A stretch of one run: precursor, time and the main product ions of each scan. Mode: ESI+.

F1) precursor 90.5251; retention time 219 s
|m/z (Th)|Intensity|
|:-:|:-:|
|87.003|1000|
|77.998|333|
|82.998|117|
|88.021|89|
|79.002|81|
|79.015|76|

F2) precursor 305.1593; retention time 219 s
|m/z (Th)|Intensity|
|:-:|:-:|
|305.156|1000|
|303.208|212|
|110.071|209|
|260.121|206|
|269.140|196|
|267.108|184|
|283.085|171|
|279.120|146|
|173.088|142|
|130.050|130|
|283.152|123|
|220.059|117|
|169.134|111|
|296.832|111|

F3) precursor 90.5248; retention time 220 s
|m/z (Th)|Intensity|
|:-:|:-:|
|87.003|1000|
|77.998|194|
|79.017|56|
|88.021|53|
|89.017|46|
|88.001|44|

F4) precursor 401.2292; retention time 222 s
|m/z (Th)|Intensity|
|:-:|:-:|
|401.233|1000|
|129.100|374|
|84.079|196|
|133.057|163|
|114.055|159|
|86.058|136|
|120.079|126|
|242.194|124|
|398.682|112|
|155.080|109|
|258.149|107|
|110.073|99|
|227.108|93|
|86.094|89|

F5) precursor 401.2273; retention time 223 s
|m/z (Th)|Intensity|
|:-:|:-:|
|401.232|1000|
|120.079|375|
|136.074|322|
|129.099|259|
|392.854|254|
|105.070|249|
|280.075|249|
|343.071|249|
|244.135|234|
|399.255|229|
|87.053|224|
|110.071|215|
|324.376|215|
|181.100|190|

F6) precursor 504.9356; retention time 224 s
|m/z (Th)|Intensity|
|:-:|:-:|
|86.094|1000|
|129.101|1000|
|499.268|636|
|493.586|620|
|213.118|570|
|308.156|529|
|85.046|504|
|157.094|496|
|147.073|488|
|504.939|488|
|241.076|463|
|278.169|463|
|502.389|454|
|498.928|430|

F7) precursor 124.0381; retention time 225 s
|m/z (Th)|Intensity|
|:-:|:-:|
|124.039|1000|
|113.964|124|
|96.085|66|
|106.025|36|
|115.905|34|
|122.012|34|
|115.942|30|
|78.035|27|

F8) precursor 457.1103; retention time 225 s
|m/z (Th)|Intensity|
|:-:|:-:|
|457.111|1000|
|243.090|359|
|203.101|308|
|439.108|274|
|455.281|227|
|455.253|199|
|129.100|196|
|272.164|160|
|207.110|157|
|110.071|151|
|130.043|148|
|226.154|148|
|226.120|146|
|85.046|137|

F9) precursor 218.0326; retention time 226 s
|m/z (Th)|Intensity|
|:-:|:-:|
|158.994|1000|
|98.974|630|
|195.016|580|
|173.981|395|
|195.054|294|
|159.013|277|
|133.989|269|
|177.009|269|
|135.923|252|
|133.958|244|
|86.094|185|
|181.028|160|
|200.068|160|
|155.027|151|

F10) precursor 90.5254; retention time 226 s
|m/z (Th)|Intensity|
|:-:|:-:|
|87.003|1000|
|88.023|232|
|79.016|201|
|79.995|162|
|88.005|127|
|82.993|88|
|77.998|77|

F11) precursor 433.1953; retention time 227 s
|m/z (Th)|Intensity|
|:-:|:-:|
|191.083|1000|
|143.081|924|
|324.157|550|
|219.078|430|
|431.226|339|
|195.117|275|
|430.750|255|
|254.156|247|
|120.076|231|
|427.221|203|
|430.662|203|
|223.158|191|
|159.077|187|
|377.656|179|

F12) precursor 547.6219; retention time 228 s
|m/z (Th)|Intensity|
|:-:|:-:|
|547.623|1000|
|129.102|211|
|86.097|123|
|544.989|111|
|240.137|104|
|115.958|102|
|147.074|100|
|325.185|90|
|221.127|84|
|211.092|79|
|544.801|77|
|526.995|74|
|545.781|71|
|275.164|65|

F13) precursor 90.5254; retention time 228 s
|m/z (Th)|Intensity|
|:-:|:-:|
|87.003|1000|
|88.023|175|
|82.996|142|

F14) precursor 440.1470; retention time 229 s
|m/z (Th)|Intensity|
|:-:|:-:|
|422.138|1000|
|301.117|802|
|129.098|707|
|255.109|401|
|86.095|306|
|423.134|258|
|166.087|254|
|302.107|246|
|213.148|242|
|116.071|222|
|341.135|206|
|149.074|202|
|346.720|194|
|361.701|194|

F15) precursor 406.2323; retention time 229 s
|m/z (Th)|Intensity|
|:-:|:-:|
|406.235|1000|
|332.696|350|
|120.078|122|
|169.131|102|
|333.190|101|
|148.062|76|
|403.868|72|
|404.227|72|
|129.101|68|
|313.198|62|
|404.668|55|
|86.095|53|
|171.111|51|
|245.129|51|

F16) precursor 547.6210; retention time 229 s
|m/z (Th)|Intensity|
|:-:|:-:|
|547.624|1000|
|86.097|286|
|325.182|241|
|526.989|223|
|129.101|194|
|545.772|151|
|545.283|136|
|211.147|126|
|220.142|121|
|240.134|121|
|544.760|120|
|522.269|99|
|537.606|97|
|544.314|95|

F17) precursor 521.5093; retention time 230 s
|m/z (Th)|Intensity|
|:-:|:-:|
|498.489|1000|
|129.102|536|
|136.063|498|
|519.939|353|
|240.095|348|
|282.108|338|
|328.157|309|
|215.139|290|
|230.116|290|
|518.793|290|
|201.127|266|
|211.114|256|
|268.135|242|
|250.097|237|

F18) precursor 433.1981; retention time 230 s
|m/z (Th)|Intensity|
|:-:|:-:|
|191.083|1000|
|219.079|806|
|324.160|604|
|143.080|600|
|324.659|281|
|185.099|202|
|431.183|190|
|86.097|173|
|254.159|133|
|146.062|126|
|171.074|108|
|431.236|107|
|394.160|102|
|110.070|95|

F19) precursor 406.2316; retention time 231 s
|m/z (Th)|Intensity|
|:-:|:-:|
|406.231|1000|
|136.071|386|
|120.077|292|
|86.095|216|
|332.691|208|
|389.219|208|
|143.116|186|
|397.722|186|
|222.101|174|
|297.159|167|
|404.163|167|
|129.069|163|
|212.115|163|
|237.135|159|

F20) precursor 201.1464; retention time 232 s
|m/z (Th)|Intensity|
|:-:|:-:|
|86.095|1000|
|132.102|564|
|98.975|465|
|157.108|408|
|158.995|245|
|112.087|201|
|195.015|190|
|158.014|159|
|139.995|146|
|140.998|135|
|116.986|130|
|177.007|117|
|126.053|104|
|189.022|82|

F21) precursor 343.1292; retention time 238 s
|m/z (Th)|Intensity|
|:-:|:-:|
|343.128|1000|
|129.103|171|
|130.096|144|
|86.095|107|
|337.884|107|
|209.136|101|
|341.189|101|
|240.085|84|
|159.014|76|
|281.070|76|
|341.263|76|
|206.150|68|
|111.063|66|
|162.877|66|

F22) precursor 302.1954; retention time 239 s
|m/z (Th)|Intensity|
|:-:|:-:|
|302.195|1000|
|243.125|221|
|283.112|183|
|300.234|170|
|176.114|166|
|197.023|162|
|259.108|153|
|81.069|149|
|160.992|149|
|291.901|145|
|101.058|136|
|159.092|136|
|285.099|132|
|276.066|128|

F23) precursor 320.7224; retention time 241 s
|m/z (Th)|Intensity|
|:-:|:-:|
|244.165|1000|
|143.117|777|
|171.111|562|
|319.168|295|
|320.724|270|
|147.110|202|
|245.165|180|
|172.113|123|
|85.027|113|
|130.064|113|
|129.101|110|
|144.118|106|
|86.099|102|
|319.202|100|

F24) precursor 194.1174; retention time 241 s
|m/z (Th)|Intensity|
|:-:|:-:|
|194.115|1000|
|120.076|172|
|89.060|116|
|156.956|116|
|192.063|100|
|153.973|97|
|121.100|94|
|136.067|91|
|150.983|78|
|153.012|72|
|161.028|72|
|189.057|72|
|151.945|66|
|183.064|66|

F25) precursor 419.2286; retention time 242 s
|m/z (Th)|Intensity|
|:-:|:-:|
|419.230|1000|
|272.161|295|
|120.079|276|
|245.128|265|
|86.096|193|
|197.130|188|
|344.184|145|
|301.153|142|
|244.165|131|
|147.109|123|
|173.090|118|
|207.113|118|
|228.019|113|
|169.133|110|

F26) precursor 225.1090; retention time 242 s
|m/z (Th)|Intensity|
|:-:|:-:|
|225.107|1000|
|159.966|150|
|98.968|121|
|192.033|104|
|140.965|101|
|182.972|101|
|192.108|89|
|139.995|85|
|139.055|77|
|141.953|77|
|122.968|70|
|119.055|68|
|150.073|68|
|180.097|68|

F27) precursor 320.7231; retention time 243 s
|m/z (Th)|Intensity|
|:-:|:-:|
|143.117|1000|
|244.163|723|
|171.112|633|
|320.722|357|
|86.096|148|
|319.169|142|
|144.120|141|
|147.113|93|
|130.088|88|
|129.101|81|
|284.195|74|
|245.169|68|
|172.114|63|
|285.202|49|

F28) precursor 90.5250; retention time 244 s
|m/z (Th)|Intensity|
|:-:|:-:|
|87.004|1000|
|77.998|163|
|88.021|62|
|88.001|56|
|79.017|54|

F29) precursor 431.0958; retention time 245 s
|m/z (Th)|Intensity|
|:-:|:-:|
|255.065|1000|
|129.103|177|
|245.183|145|
|199.075|130|
|141.104|122|
|428.504|120|
|421.226|115|
|429.271|115|
|391.151|112|
|429.210|110|
|414.164|105|
|416.961|105|
|257.079|102|
|325.668|102|

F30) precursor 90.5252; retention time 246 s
|m/z (Th)|Intensity|
|:-:|:-:|
|87.004|1000|
|77.998|273|
|82.998|69|
|79.017|65|
|88.025|55|
|87.049|43|
|86.873|38|

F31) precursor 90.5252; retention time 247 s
|m/z (Th)|Intensity|
|:-:|:-:|
|87.004|1000|
|78.000|261|
|88.024|188|
|88.003|185|
|82.997|168|
|79.018|131|
|81.937|62|

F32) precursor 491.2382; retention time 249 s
|m/z (Th)|Intensity|
|:-:|:-:|
|491.241|1000|
|162.060|108|
|134.043|96|
|164.040|90|
|130.046|86|
|159.081|83|
|157.050|76|
|488.267|73|
|167.101|65|
|451.093|65|
|488.764|64|
|129.103|59|
|173.096|59|
|204.068|56|

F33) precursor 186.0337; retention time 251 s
|m/z (Th)|Intensity|
|:-:|:-:|
|145.006|1000|
|163.018|942|
|98.973|320|
|181.031|317|
|180.999|201|
|139.999|197|
|146.015|184|
|164.027|181|
|134.992|165|
|116.984|146|
|145.105|123|
|121.008|120|
|186.031|110|
|163.938|97|

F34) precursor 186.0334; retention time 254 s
|m/z (Th)|Intensity|
|:-:|:-:|
|163.018|1000|
|145.005|521|
|98.974|505|
|144.023|364|
|146.018|349|
|181.025|294|
|164.028|242|
|140.000|182|
|183.077|167|
|127.087|149|
|145.033|126|
|176.076|119|
|101.017|112|
|121.004|112|

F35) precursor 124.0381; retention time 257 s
|m/z (Th)|Intensity|
|:-:|:-:|
|124.038|1000|
|113.963|104|
|83.057|46|
|103.017|42|
|112.018|38|
|89.935|34|
|99.945|31|
|106.023|29|
|79.053|26|

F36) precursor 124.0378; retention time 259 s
|m/z (Th)|Intensity|
|:-:|:-:|
|124.039|1000|
|113.962|152|
|99.949|35|
|78.033|34|
|80.050|30|

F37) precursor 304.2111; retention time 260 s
|m/z (Th)|Intensity|
|:-:|:-:|
|304.214|1000|
|85.028|131|
|125.093|69|
|86.029|64|
|225.064|50|
|256.094|41|
|289.089|41|
|302.101|41|
|142.953|39|
|129.084|37|
|147.029|37|
|105.057|35|
|227.124|35|
|121.016|34|

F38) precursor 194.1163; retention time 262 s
|m/z (Th)|Intensity|
|:-:|:-:|
|194.119|1000|
|135.043|151|
|165.160|104|
|98.974|100|
|153.976|97|
|134.965|94|
|116.984|90|
|116.073|84|
|157.060|84|
|99.987|80|
|152.943|77|
|166.105|77|
|192.093|74|
|119.071|67|

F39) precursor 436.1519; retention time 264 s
|m/z (Th)|Intensity|
|:-:|:-:|
|436.152|1000|
|129.103|574|
|418.138|451|
|86.095|392|
|373.139|382|
|255.113|333|
|433.728|309|
|287.101|304|
|434.231|279|
|285.122|274|
|419.132|265|
|128.063|245|
|201.120|245|
|243.112|245|

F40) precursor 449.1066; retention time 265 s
|m/z (Th)|Intensity|
|:-:|:-:|
|273.074|1000|
|449.111|206|
|123.043|118|
|179.033|105|
|274.077|102|
|227.066|85|
|255.064|59|
|446.242|49|
|256.071|42|
|153.019|35|
|104.052|34|
|447.204|34|
|151.038|32|
|84.079|31|

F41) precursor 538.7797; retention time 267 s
|m/z (Th)|Intensity|
|:-:|:-:|
|538.784|1000|
|129.101|478|
|498.486|308|
|226.120|222|
|86.096|194|
|534.527|173|
|536.801|157|
|535.790|149|
|240.133|143|
|185.098|133|
|536.922|122|
|259.142|118|
|507.999|116|
|519.008|112|

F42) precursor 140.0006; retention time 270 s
|m/z (Th)|Intensity|
|:-:|:-:|
|98.976|1000|
|120.992|137|
|97.990|130|
|116.963|94|
|116.977|76|
|118.944|72|
|100.948|54|
|139.999|47|

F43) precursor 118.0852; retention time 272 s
|m/z (Th)|Intensity|
|:-:|:-:|
|118.087|1000|
|116.034|117|
|98.984|55|

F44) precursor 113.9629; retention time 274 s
|m/z (Th)|Intensity|
|:-:|:-:|
|113.962|1000|
|90.945|79|
|96.043|57|

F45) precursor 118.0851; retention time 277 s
|m/z (Th)|Intensity|
|:-:|:-:|
|118.085|1000|
|117.066|105|

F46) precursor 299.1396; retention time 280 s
|m/z (Th)|Intensity|
|:-:|:-:|
|210.113|1000|
|196.105|973|
|225.100|892|
|255.109|635|
|212.127|608|
|239.113|595|
|240.168|541|
|111.093|433|
|268.042|433|
|165.080|406|
|197.010|406|
|254.145|406|
|123.068|392|
|128.058|392|

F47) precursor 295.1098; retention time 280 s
|m/z (Th)|Intensity|
|:-:|:-:|
|295.107|1000|
|166.086|316|
|85.009|291|
|146.095|199|
|192.104|199|
|102.036|181|
|113.065|135|
|157.044|113|
|172.144|113|
|211.950|113|
|229.039|113|
|238.056|110|
|270.071|110|
|204.074|106|

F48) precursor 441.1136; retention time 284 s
|m/z (Th)|Intensity|
|:-:|:-:|
|441.116|1000|
|86.094|135|
|302.089|111|
|269.027|104|
|87.101|95|
|199.023|91|
|408.492|91|
|135.009|86|
|342.076|82|
|345.181|82|
|340.153|80|
|351.211|80|
|281.698|75|
|140.965|73|

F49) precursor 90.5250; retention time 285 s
|m/z (Th)|Intensity|
|:-:|:-:|
|87.003|1000|
|77.995|142|
|88.025|96|
|79.018|86|
|86.981|83|

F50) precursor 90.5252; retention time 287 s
|m/z (Th)|Intensity|
|:-:|:-:|
|87.004|1000|
|77.998|234|
|79.018|70|
|88.024|70|
|88.004|59|

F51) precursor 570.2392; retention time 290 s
|m/z (Th)|Intensity|
|:-:|:-:|
|570.239|1000|
|534.227|100|
|554.286|96|
|552.223|92|
|516.205|87|
|567.262|82|
|568.309|74|
|84.045|56|
|567.320|56|
|240.139|53|
|84.077|52|
|127.120|49|
|274.031|49|
|498.208|46|

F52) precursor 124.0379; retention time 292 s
|m/z (Th)|Intensity|
|:-:|:-:|
|124.038|1000|
|113.962|126|
|99.856|42|
|113.996|42|
|80.047|30|
|99.947|22|
|106.031|21|
|115.963|20|

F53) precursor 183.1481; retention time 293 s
|m/z (Th)|Intensity|
|:-:|:-:|
|156.135|1000|
|183.149|575|
|159.970|274|
|141.959|163|
|140.958|125|
|177.980|79|
|180.072|76|
|150.986|73|
|97.969|60|
|158.976|60|
|102.088|57|
|157.140|54|
|109.065|51|
|134.932|51|

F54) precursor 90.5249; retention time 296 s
|m/z (Th)|Intensity|
|:-:|:-:|
|87.004|1000|
|77.998|262|
|79.018|82|
|82.996|65|
|87.037|59|
|88.004|57|
|88.024|57|
|78.941|46|

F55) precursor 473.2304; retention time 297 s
|m/z (Th)|Intensity|
|:-:|:-:|
|473.227|1000|
|129.101|136|
|131.090|106|
|428.137|96|
|281.109|92|
|299.138|92|
|311.786|84|
|430.942|84|
|133.061|81|
|469.668|77|
|460.042|72|
|431.255|69|
|236.253|64|
|277.159|64|

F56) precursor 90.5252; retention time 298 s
|m/z (Th)|Intensity|
|:-:|:-:|
|87.003|1000|
|82.997|345|
|77.997|329|
|79.019|205|
|88.003|90|

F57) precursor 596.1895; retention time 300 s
|m/z (Th)|Intensity|
|:-:|:-:|
|299.139|1000|
|475.170|712|
|300.142|217|
|476.170|153|
|241.133|82|
|86.094|66|
|225.102|66|
|120.080|45|
|240.124|45|
|477.178|42|
|255.114|38|
|457.157|36|
|372.190|32|
|301.135|31|

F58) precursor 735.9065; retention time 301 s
|m/z (Th)|Intensity|
|:-:|:-:|
|735.905|1000|
|86.095|596|
|171.113|260|
|353.218|231|
|733.336|231|
|691.371|202|
|129.103|179|
|229.114|173|
|257.121|173|
|733.402|169|
|521.576|166|
|712.890|163|
|246.178|153|
|693.931|153|

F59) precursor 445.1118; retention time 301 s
|m/z (Th)|Intensity|
|:-:|:-:|
|269.079|1000|
|270.085|447|
|129.100|289|
|445.114|277|
|299.137|185|
|237.053|165|
|197.057|114|
|405.695|101|
|270.155|99|
|287.143|99|
|351.964|94|
|428.331|94|
|86.104|91|
|356.661|91|

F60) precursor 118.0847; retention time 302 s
|m/z (Th)|Intensity|
|:-:|:-:|
|118.085|1000|
|105.516|129|
|76.928|110|
|106.497|53|

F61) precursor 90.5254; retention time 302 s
|m/z (Th)|Intensity|
|:-:|:-:|
|87.004|1000|
|77.999|490|
|88.023|124|
|82.996|64|

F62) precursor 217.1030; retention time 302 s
|m/z (Th)|Intensity|
|:-:|:-:|
|217.103|1000|
|173.988|99|
|176.926|94|
|172.945|91|
|198.147|89|
|194.938|84|
|176.076|68|
|193.976|65|
|194.087|65|
|121.060|60|
|158.012|57|
|176.976|55|
|210.982|55|
|163.036|52|

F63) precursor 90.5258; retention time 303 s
|m/z (Th)|Intensity|
|:-:|:-:|
|87.002|1000|
|77.998|378|
|79.017|151|
|89.000|105|
|88.002|74|
|86.978|43|

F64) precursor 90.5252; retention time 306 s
|m/z (Th)|Intensity|
|:-:|:-:|
|87.003|1000|
|78.000|441|
|79.017|215|
|82.992|136|
|88.005|71|
|82.013|60|

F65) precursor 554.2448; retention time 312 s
|m/z (Th)|Intensity|
|:-:|:-:|
|554.244|1000|
|536.237|227|
|518.226|210|
|500.215|101|
|519.227|57|
|537.237|51|
|501.216|23|
|488.214|22|
|499.249|17|
|462.271|16|
|538.247|13|
|526.255|13|
|476.213|11|
|506.226|11|

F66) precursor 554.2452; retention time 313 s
|m/z (Th)|Intensity|
|:-:|:-:|
|554.245|1000|
|536.237|211|
|518.225|202|
|537.235|68|
|500.209|61|
|501.214|53|
|519.225|36|
|506.230|21|
|538.239|18|
|337.250|13|
|509.251|13|
|207.125|12|
|524.227|12|
|460.159|11|

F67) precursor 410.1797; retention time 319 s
|m/z (Th)|Intensity|
|:-:|:-:|
|410.180|1000|
|234.149|531|
|218.118|129|
|394.149|101|
|190.086|60|
|189.127|47|
|235.148|47|
|217.120|35|
|178.080|32|
|191.084|32|
|234.119|27|
|161.093|27|
|216.138|22|
|169.108|20|

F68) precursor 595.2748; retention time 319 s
|m/z (Th)|Intensity|
|:-:|:-:|
|554.245|1000|
|536.234|246|
|555.247|187|
|572.257|132|
|518.226|100|
|556.245|99|
|500.221|71|
|537.240|69|
|573.263|43|
|519.227|38|
|538.235|26|
|520.221|24|

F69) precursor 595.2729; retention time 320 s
|m/z (Th)|Intensity|
|:-:|:-:|
|554.244|1000|
|555.249|273|
|536.236|215|
|572.257|168|
|518.222|98|
|556.249|79|
|500.214|72|
|537.237|58|
|519.233|39|
|573.257|37|
|538.254|24|

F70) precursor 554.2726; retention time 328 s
|m/z (Th)|Intensity|
|:-:|:-:|
|554.269|1000|
|552.229|823|
|500.244|423|
|518.252|304|
|148.001|281|
|536.268|254|
|534.229|155|
|535.211|58|
|516.201|51|
|506.224|47|
|255.107|39|
|129.102|38|
|213.164|38|
|537.258|38|

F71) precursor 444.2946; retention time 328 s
|m/z (Th)|Intensity|
|:-:|:-:|
|444.295|1000|
|271.205|194|
|145.097|114|
|435.158|93|
|299.138|90|
|241.109|86|
|223.173|82|
|144.101|78|
|429.237|77|
|253.103|75|
|292.132|75|
|360.123|75|
|350.191|69|
|127.115|62|

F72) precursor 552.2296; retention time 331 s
|m/z (Th)|Intensity|
|:-:|:-:|
|552.230|1000|
|534.219|141|
|516.213|51|
|535.222|38|
|517.213|25|
|488.216|21|
|506.232|21|
|524.239|15|
|274.039|13|
|536.215|13|
|490.227|12|
|381.128|10|
|462.164|10|
|496.274|10|

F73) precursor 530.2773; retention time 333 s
|m/z (Th)|Intensity|
|:-:|:-:|
|512.266|1000|
|387.252|569|
|126.021|449|
|496.271|382|
|513.272|204|
|497.270|159|
|388.259|129|
|514.275|117|
|478.264|77|
|335.237|62|
|323.241|61|
|530.281|60|
|498.277|57|
|208.063|54|

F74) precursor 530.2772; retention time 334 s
|m/z (Th)|Intensity|
|:-:|:-:|
|512.266|1000|
|387.252|532|
|496.266|297|
|126.019|256|
|514.270|192|
|513.267|158|
|388.253|115|
|478.264|105|
|497.272|84|
|460.251|82|
|353.236|75|
|199.151|63|
|213.160|56|
|448.253|52|

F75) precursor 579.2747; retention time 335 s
|m/z (Th)|Intensity|
|:-:|:-:|
|538.251|1000|
|556.262|767|
|520.240|451|
|539.253|251|
|502.227|189|
|557.265|154|
|521.242|148|
|540.247|72|
|558.263|68|
|522.236|64|
|503.230|44|
|558.214|34|
|538.747|33|
|576.253|30|

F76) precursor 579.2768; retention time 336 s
|m/z (Th)|Intensity|
|:-:|:-:|
|556.259|1000|
|538.249|825|
|520.238|468|
|539.254|241|
|557.265|234|
|502.231|227|
|503.232|106|
|536.235|94|
|558.268|93|
|521.242|92|
|576.266|82|
|522.241|60|
|554.235|59|
|518.219|46|

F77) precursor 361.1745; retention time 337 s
|m/z (Th)|Intensity|
|:-:|:-:|
|255.114|1000|
|361.173|776|
|297.124|751|
|315.130|542|
|256.115|443|
|227.110|318|
|343.166|269|
|239.080|254|
|172.076|234|
|341.244|224|
|241.129|199|
|298.073|189|
|344.664|184|
|351.123|184|

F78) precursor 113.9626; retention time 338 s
|m/z (Th)|Intensity|
|:-:|:-:|
|113.963|1000|
|100.942|216|
|90.945|73|

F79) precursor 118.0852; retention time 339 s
|m/z (Th)|Intensity|
|:-:|:-:|
|118.085|1000|
|110.528|112|
|98.973|58|

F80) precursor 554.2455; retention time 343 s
|m/z (Th)|Intensity|
|:-:|:-:|
|554.246|1000|
|536.236|135|
|500.213|118|
|518.226|71|
|537.239|41|
|501.215|29|
|519.227|28|
|538.241|13|
|446.169|10|
|502.217|10|
|503.225|7|
|458.166|7|
|520.225|7|
|392.120|6|

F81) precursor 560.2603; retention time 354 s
|m/z (Th)|Intensity|
|:-:|:-:|
|560.260|1000|
|557.240|286|
|558.238|228|
|524.247|105|
|542.257|94|
|554.249|87|
|504.228|76|
|216.138|74|
|253.135|67|
|506.221|67|
|558.169|63|
|500.211|62|
|299.135|61|
|480.270|56|

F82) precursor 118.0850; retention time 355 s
|m/z (Th)|Intensity|
|:-:|:-:|
|118.085|1000|
|115.048|100|

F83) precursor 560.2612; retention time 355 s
|m/z (Th)|Intensity|
|:-:|:-:|
|560.262|1000|
|558.238|173|
|557.247|134|
|554.250|110|
|542.249|65|
|524.236|62|
|558.293|59|
|506.221|51|
|500.216|49|
|521.188|48|
|503.221|47|
|540.723|42|
|363.139|40|
|522.211|40|

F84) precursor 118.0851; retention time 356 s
|m/z (Th)|Intensity|
|:-:|:-:|
|118.086|1000|
|117.967|147|
|117.861|124|
|116.971|83|
|117.070|51|

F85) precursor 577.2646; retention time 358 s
|m/z (Th)|Intensity|
|:-:|:-:|
|536.233|1000|
|554.246|558|
|537.243|200|
|538.241|196|
|555.240|176|
|556.257|163|
|518.222|145|
|574.360|79|
|500.212|57|
|553.725|56|
|299.147|54|
|502.225|41|
|552.243|39|
|552.212|37|

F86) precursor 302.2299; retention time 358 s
|m/z (Th)|Intensity|
|:-:|:-:|
|302.231|1000|
|218.122|167|
|259.117|154|
|278.159|142|
|171.082|133|
|270.702|125|
|227.182|117|
|300.149|117|
|141.123|112|
|179.039|112|
|284.037|112|
|273.113|108|
|89.056|100|
|211.120|100|

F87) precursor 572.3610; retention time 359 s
|m/z (Th)|Intensity|
|:-:|:-:|
|572.359|1000|
|299.136|875|
|536.237|400|
|554.241|368|
|379.296|297|
|516.179|245|
|518.222|157|
|552.219|155|
|536.336|148|
|570.259|146|
|215.175|123|
|300.158|123|
|253.193|118|
|500.324|116|

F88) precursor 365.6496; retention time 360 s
|m/z (Th)|Intensity|
|:-:|:-:|
|305.142|1000|
|275.127|448|
|245.117|278|
|215.103|261|
|264.123|208|
|234.116|162|
|266.119|154|
|287.129|154|
|194.116|151|
|291.117|120|
|236.119|112|
|146.059|109|
|275.086|101|
|306.140|95|

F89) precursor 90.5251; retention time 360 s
|m/z (Th)|Intensity|
|:-:|:-:|
|87.003|1000|
|82.997|277|
|77.997|47|
|82.016|47|

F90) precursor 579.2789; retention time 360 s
|m/z (Th)|Intensity|
|:-:|:-:|
|556.261|1000|
|536.234|917|
|554.243|685|
|520.239|493|
|537.239|376|
|502.229|293|
|518.221|293|
|538.250|263|
|555.245|243|
|557.261|216|
|521.244|152|
|539.259|118|
|558.260|87|
|500.213|76|

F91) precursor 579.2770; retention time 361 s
|m/z (Th)|Intensity|
|:-:|:-:|
|556.261|1000|
|536.233|524|
|554.245|436|
|520.238|341|
|557.262|231|
|502.228|223|
|537.240|200|
|538.251|199|
|407.275|180|
|353.245|101|
|521.246|100|
|518.223|87|
|371.255|68|
|335.236|65|

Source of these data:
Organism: Mus musculus
Acquired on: Bruker impact HD (Q-TOF)
Preparation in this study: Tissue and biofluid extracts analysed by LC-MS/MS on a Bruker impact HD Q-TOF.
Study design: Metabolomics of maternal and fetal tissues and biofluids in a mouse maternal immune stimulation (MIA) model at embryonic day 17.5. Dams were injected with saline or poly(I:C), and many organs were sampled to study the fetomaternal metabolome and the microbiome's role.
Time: embryonic day 17.5
Dataset: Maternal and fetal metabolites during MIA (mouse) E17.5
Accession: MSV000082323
